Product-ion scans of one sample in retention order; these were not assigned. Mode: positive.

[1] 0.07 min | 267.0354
73.047[100.00%]
90.090[8.77%]
91.058[82.10%]
157.905[9.82%]
218.180[27.48%]
218.206[31.03%]
229.001[37.82%]
247.010[8.98%]
248.842[9.31%]
252.983[20.70%]
265.019[20.89%]
267.033[21.94%]

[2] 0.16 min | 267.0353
73.047[93.17%]
91.058[100.00%]
95.086[12.12%]
220.944[17.26%]
220.967[17.62%]
229.002[51.60%]
252.983[18.64%]
265.019[21.21%]
267.033[27.02%]

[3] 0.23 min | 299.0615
54.958[20.26%]
73.047[37.62%]
91.057[36.06%]
107.920[19.78%]
220.172[60.35%]
267.018[25.56%]
268.995[36.08%]
285.028[85.40%]
299.063[100.00%]

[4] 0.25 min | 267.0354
57.917[10.63%]
73.047[100.00%]
91.058[85.13%]
229.002[39.15%]
252.983[16.27%]
265.020[21.78%]

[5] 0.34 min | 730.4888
74.097[100.00%]
147.186[14.16%]
183.162[90.28%]
185.159[18.19%]
216.947[8.23%]
292.230[4.17%]

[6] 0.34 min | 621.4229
74.097[100.00%]
147.186[10.19%]
183.162[48.90%]
185.159[13.04%]

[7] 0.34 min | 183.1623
57.071[8.48%]
72.938[10.19%]
74.097[100.00%]
84.938[3.96%]
96.938[5.45%]
102.948[11.00%]
113.964[22.57%]
114.948[5.46%]
131.974[10.42%]
132.959[7.65%]
155.975[30.83%]
159.946[6.72%]
159.969[7.04%]
177.956[16.69%]

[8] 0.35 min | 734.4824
74.097[100.00%]
75.101[3.21%]
147.186[12.34%]
183.162[52.49%]
184.166[3.79%]
185.159[46.04%]
217.169[5.98%]
217.195[14.62%]
303.314[4.15%]
303.348[3.65%]

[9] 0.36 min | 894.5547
66.061[5.36%]
74.097[82.18%]
99.135[5.95%]
147.186[22.39%]
183.162[100.00%]
185.159[41.46%]
216.931[54.93%]
303.331[13.79%]
401.292[14.94%]
403.288[22.63%]
525.892[6.21%]
617.895[5.82%]
709.171[7.01%]

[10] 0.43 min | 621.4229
74.097[100.00%]
147.186[10.12%]
183.162[51.22%]
185.159[13.11%]

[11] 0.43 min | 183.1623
56.943[3.63%]
57.071[8.92%]
72.938[9.44%]
74.097[100.00%]
90.948[3.82%]
96.938[5.29%]
102.948[13.71%]
113.964[18.10%]
114.948[4.71%]
131.974[7.95%]
132.959[7.34%]
155.975[31.35%]
159.969[7.30%]
177.956[18.18%]

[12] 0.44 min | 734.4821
74.097[100.00%]
75.101[3.34%]
147.186[11.39%]
183.162[51.12%]
184.166[3.93%]
185.159[43.21%]
292.228[3.63%]
294.226[3.13%]
303.344[3.26%]
682.060[3.06%]

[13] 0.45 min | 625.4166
74.097[100.00%]
147.185[11.73%]
183.162[33.54%]
185.160[45.63%]
303.320[13.12%]
334.672[4.34%]
355.089[4.97%]

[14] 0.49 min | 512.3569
50.908[4.97%]
74.097[100.00%]
147.186[9.84%]
183.162[16.16%]

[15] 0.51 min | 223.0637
86.993[9.45%]
105.003[6.96%]
110.009[7.14%]
128.019[45.92%]
129.021[44.75%]
146.030[9.75%]
147.031[12.88%]
198.925[10.06%]
199.927[100.00%]
200.076[13.09%]
217.058[16.26%]
217.937[70.41%]
218.087[6.81%]
218.984[12.08%]

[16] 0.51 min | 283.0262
186.061[4.43%]
187.062[4.62%]
190.988[10.71%]
191.990[5.04%]
200.973[8.77%]
218.984[100.00%]
219.985[17.99%]
232.015[15.70%]
259.965[6.45%]
260.010[15.00%]
262.959[3.29%]

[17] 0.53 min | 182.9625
98.978[7.46%]
116.989[17.60%]
126.973[3.88%]
134.999[55.22%]
144.983[13.33%]
153.009[33.52%]
160.082[4.78%]
162.994[100.00%]
172.978[11.05%]

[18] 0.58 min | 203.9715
82.014[11.51%]
83.015[23.21%]
100.025[25.32%]
101.026[70.31%]
118.035[11.11%]
119.036[31.05%]
128.020[15.09%]
180.960[40.16%]
180.982[48.88%]
193.988[10.99%]
197.992[17.74%]
198.926[11.52%]
198.970[10.00%]
198.993[100.00%]

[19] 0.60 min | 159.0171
58.954[13.17%]
99.980[23.16%]
117.991[78.27%]
136.001[100.00%]
154.012[15.32%]
159.017[4.68%]

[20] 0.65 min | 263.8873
64.016[100.00%]
80.948[8.54%]
258.881[3.72%]

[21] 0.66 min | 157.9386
58.066[16.30%]
64.016[100.00%]
84.960[7.64%]

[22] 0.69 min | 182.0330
58.954[11.91%]
99.980[25.10%]
117.991[87.30%]
136.001[100.00%]
141.006[5.35%]
159.017[11.64%]

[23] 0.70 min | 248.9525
80.948[42.77%]
82.945[10.99%]
96.922[71.73%]
110.009[7.52%]
128.019[50.98%]
130.017[31.18%]
146.029[8.51%]
148.027[7.46%]
202.921[100.00%]
211.953[7.80%]
220.931[73.44%]
225.936[43.58%]
238.942[7.78%]
243.948[23.43%]

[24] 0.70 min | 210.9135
74.911[5.30%]
80.948[7.52%]
82.945[100.00%]
97.036[4.66%]
132.072[12.95%]
160.064[8.99%]
182.958[7.23%]
188.059[8.81%]

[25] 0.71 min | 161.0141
60.951[13.64%]
101.978[22.51%]
119.988[80.76%]
137.998[100.00%]
156.009[7.54%]
161.015[4.38%]

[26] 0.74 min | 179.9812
82.014[33.86%]
100.025[100.00%]
118.035[45.34%]
156.965[3.01%]
174.976[3.97%]
179.981[31.74%]

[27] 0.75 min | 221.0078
64.016[3.38%]
73.047[4.07%]
80.949[9.00%]
82.014[17.08%]
91.058[4.02%]
100.025[39.09%]
118.035[19.87%]
126.895[4.31%]
136.045[4.43%]
179.981[55.62%]
197.971[3.56%]
197.992[100.00%]
216.003[5.47%]
218.984[7.81%]

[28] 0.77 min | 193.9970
82.014[35.57%]
91.025[4.52%]
100.025[100.00%]
118.035[47.61%]
170.981[4.06%]
179.981[47.14%]
181.998[4.01%]
188.992[12.92%]

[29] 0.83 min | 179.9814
82.014[34.84%]
100.025[100.00%]
118.035[46.73%]
121.089[3.35%]
174.976[4.95%]
179.981[29.39%]

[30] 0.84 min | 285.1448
164.921[100.00%]
190.988[3.20%]
197.092[4.43%]
225.124[3.89%]
239.101[4.87%]
252.110[3.10%]
270.121[4.76%]
285.146[45.97%]

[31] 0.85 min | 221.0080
58.066[3.66%]
64.016[3.28%]
73.047[7.66%]
82.014[19.59%]
91.058[8.37%]
100.025[42.63%]
118.035[21.41%]
179.981[48.31%]
197.992[100.00%]
202.996[3.24%]
203.081[3.63%]
203.118[5.80%]

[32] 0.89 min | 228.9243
70.066[17.12%]
74.097[16.27%]
86.097[10.86%]
110.061[11.87%]
127.033[10.09%]
167.118[17.05%]
169.098[15.12%]
182.957[12.21%]
188.995[10.32%]
197.129[12.83%]
211.109[17.97%]
211.151[11.47%]
222.117[15.76%]
228.924[100.00%]

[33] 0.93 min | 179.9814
82.014[33.67%]
100.025[100.00%]
110.035[4.18%]
118.035[46.85%]
134.097[3.60%]
152.071[3.02%]
162.055[3.37%]
162.091[18.35%]
174.976[5.87%]
179.981[30.57%]

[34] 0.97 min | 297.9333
51.022[41.89%]
55.964[35.25%]
99.044[52.61%]
194.984[38.36%]
224.129[71.68%]
280.083[57.29%]
280.120[87.29%]
280.155[78.79%]
292.927[100.00%]

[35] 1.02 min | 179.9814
82.014[35.40%]
100.025[100.00%]
118.035[50.49%]
134.096[3.74%]
156.966[3.18%]
162.091[11.02%]
174.975[5.10%]
179.981[32.40%]

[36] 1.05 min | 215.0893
70.066[5.13%]
74.097[11.95%]
84.081[4.75%]
86.060[6.16%]
114.055[6.52%]
123.080[6.45%]
126.055[5.54%]
128.070[7.46%]
155.082[6.57%]
169.133[5.47%]
170.081[10.14%]
173.093[9.25%]
209.957[5.64%]
215.088[100.00%]

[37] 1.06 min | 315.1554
74.097[11.43%]
172.978[7.35%]
190.989[100.00%]
213.900[5.26%]
214.005[27.22%]
222.115[6.54%]
242.950[18.60%]
260.961[6.38%]
265.967[15.61%]
270.945[22.52%]
271.102[4.90%]
293.857[5.11%]
299.102[5.35%]

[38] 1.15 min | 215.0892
72.081[4.39%]
74.097[10.75%]
84.045[4.40%]
95.050[5.01%]
114.055[5.13%]
126.055[7.24%]
127.087[5.50%]
156.065[4.73%]
170.082[4.76%]
173.092[4.49%]
191.990[6.48%]
197.093[6.26%]
209.957[5.48%]
215.089[100.00%]

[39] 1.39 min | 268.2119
57.071[10.44%]
74.097[100.00%]
124.076[3.49%]
164.071[3.09%]
194.117[5.57%]
208.133[5.76%]
221.045[5.53%]
222.076[3.26%]
222.149[4.09%]
250.070[3.31%]
250.108[7.96%]
250.143[4.63%]

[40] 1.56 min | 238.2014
57.071[10.96%]
74.097[100.00%]
136.076[3.90%]
150.091[3.99%]
178.086[5.83%]
192.066[5.38%]
192.102[7.33%]
194.117[5.03%]
206.081[3.93%]
206.100[11.04%]
220.061[4.70%]
220.097[11.68%]
220.134[4.79%]
220.164[5.90%]

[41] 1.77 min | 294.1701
96.081[2.62%]
178.159[3.38%]
202.086[2.31%]
204.103[2.21%]
206.081[2.11%]
220.096[3.20%]
220.255[2.48%]
248.092[3.11%]
248.165[3.13%]
262.108[2.88%]
276.089[2.70%]
276.124[3.09%]
276.159[3.39%]
294.169[100.00%]

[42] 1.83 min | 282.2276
57.071[9.21%]
74.097[100.00%]
208.134[4.05%]

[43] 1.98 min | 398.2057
57.071[3.89%]
74.097[35.42%]
190.048[9.00%]
208.059[28.15%]
267.156[28.12%]
285.122[23.84%]
285.166[46.12%]
303.132[100.00%]

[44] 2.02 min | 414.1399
57.071[12.79%]
74.097[100.00%]
190.885[4.42%]
219.265[20.84%]
228.848[4.45%]
255.067[4.93%]
269.083[5.35%]
303.323[4.71%]
378.081[6.38%]
379.105[6.45%]

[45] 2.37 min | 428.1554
57.071[13.56%]
74.097[100.00%]
217.997[19.06%]
259.096[3.62%]
301.108[3.71%]
303.334[4.85%]
375.104[4.36%]

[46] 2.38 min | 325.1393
74.097[36.72%]
145.101[22.29%]
147.080[20.13%]
163.075[23.95%]
175.075[24.73%]
191.070[22.62%]
219.109[31.40%]
262.107[22.25%]
265.118[21.31%]
279.135[30.86%]
280.118[23.36%]
293.115[25.95%]
307.129[51.12%]
325.138[100.00%]

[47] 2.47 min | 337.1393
74.097[20.25%]
86.060[14.14%]
138.091[23.67%]
166.050[19.92%]
173.096[17.63%]
201.090[16.87%]
227.106[14.66%]
245.084[14.82%]
259.102[14.23%]
277.116[16.85%]
291.132[16.53%]
305.113[30.00%]
319.126[32.18%]
337.138[100.00%]

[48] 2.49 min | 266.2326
57.071[8.37%]
74.097[100.00%]
107.086[3.33%]
192.102[4.17%]
206.083[3.51%]
220.097[5.22%]
234.112[8.48%]
248.129[18.04%]

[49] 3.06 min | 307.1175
143.086[57.85%]
145.101[53.46%]
157.101[51.49%]
159.080[83.76%]
173.096[100.00%]
187.076[60.33%]
201.090[78.74%]
215.105[77.24%]
243.102[72.83%]
247.104[70.65%]
261.117[72.15%]
275.140[53.87%]
289.117[65.59%]
289.154[90.35%]

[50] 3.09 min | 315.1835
74.097[25.44%]
93.070[15.16%]
100.076[21.46%]
105.070[14.32%]
119.085[13.70%]
130.042[12.87%]
143.085[12.25%]
163.075[13.29%]
191.070[15.71%]
209.097[11.71%]
227.105[11.91%]
279.206[21.25%]
297.172[15.00%]
315.180[100.00%]

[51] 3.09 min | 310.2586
57.071[7.05%]
59.050[9.43%]
74.097[100.00%]
161.096[3.53%]
190.086[3.33%]
204.102[3.27%]
218.144[10.18%]
232.097[4.24%]
246.112[5.14%]
250.107[4.75%]
264.123[4.93%]
278.102[3.32%]
292.081[4.79%]
292.117[10.47%]

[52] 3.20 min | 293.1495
124.076[13.24%]
145.101[12.08%]
159.081[14.55%]
173.096[15.80%]
187.075[15.62%]
187.112[12.52%]
201.090[14.94%]
206.118[23.46%]
218.127[20.79%]
247.097[13.79%]
247.142[13.88%]
248.127[14.28%]
275.135[17.25%]
293.149[100.00%]

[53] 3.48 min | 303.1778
74.097[4.85%]
157.101[5.04%]
171.081[5.81%]
183.117[5.18%]
185.096[5.31%]
201.092[7.09%]
211.112[5.51%]
213.127[4.83%]
215.107[6.78%]
219.189[7.81%]
229.122[7.04%]
243.103[5.70%]
257.117[7.67%]
303.177[100.00%]

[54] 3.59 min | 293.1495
145.101[20.02%]
157.101[20.64%]
159.080[29.83%]
159.117[23.74%]
173.096[27.49%]
187.075[25.32%]
187.112[18.58%]
201.091[21.20%]
205.084[22.75%]
206.117[20.00%]
248.129[20.59%]
275.135[24.89%]
276.123[40.58%]
293.148[100.00%]

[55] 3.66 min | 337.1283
143.086[59.39%]
157.101[58.98%]
161.096[64.27%]
173.096[58.33%]
189.091[65.42%]
199.112[58.20%]
203.106[79.51%]
213.091[65.42%]
227.107[73.66%]
231.102[100.00%]
245.117[71.69%]
273.113[78.96%]
277.115[62.98%]
291.125[72.88%]

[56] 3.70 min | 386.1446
57.071[10.81%]
74.097[100.00%]
171.117[3.34%]
189.091[3.38%]
201.091[3.48%]
217.087[3.51%]
305.103[4.31%]
305.139[3.92%]
308.115[4.02%]
322.131[3.20%]
323.109[3.74%]
351.146[3.77%]
368.136[3.02%]

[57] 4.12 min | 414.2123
57.071[10.24%]
74.097[100.00%]
218.898[6.87%]
287.128[3.49%]
361.127[4.21%]

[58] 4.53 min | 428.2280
57.071[9.09%]
74.097[100.00%]
428.234[10.16%]

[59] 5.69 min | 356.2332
57.071[11.43%]
74.097[100.00%]
181.065[36.84%]
220.227[3.22%]
238.123[8.91%]
266.117[11.15%]

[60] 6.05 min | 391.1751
74.097[100.00%]
145.101[69.43%]
169.101[72.23%]
171.116[62.61%]
199.112[74.88%]
225.091[67.27%]
225.127[89.25%]
239.142[70.80%]
253.120[62.02%]
267.138[85.28%]
271.132[77.28%]
285.148[99.21%]
313.142[81.80%]
327.159[68.11%]

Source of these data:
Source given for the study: environmental samples
Acquired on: Q Exactive
Material: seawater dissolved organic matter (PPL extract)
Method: LC-MS/MS positive mode, Q Exactive
Setting: CTD cast seawater
Study: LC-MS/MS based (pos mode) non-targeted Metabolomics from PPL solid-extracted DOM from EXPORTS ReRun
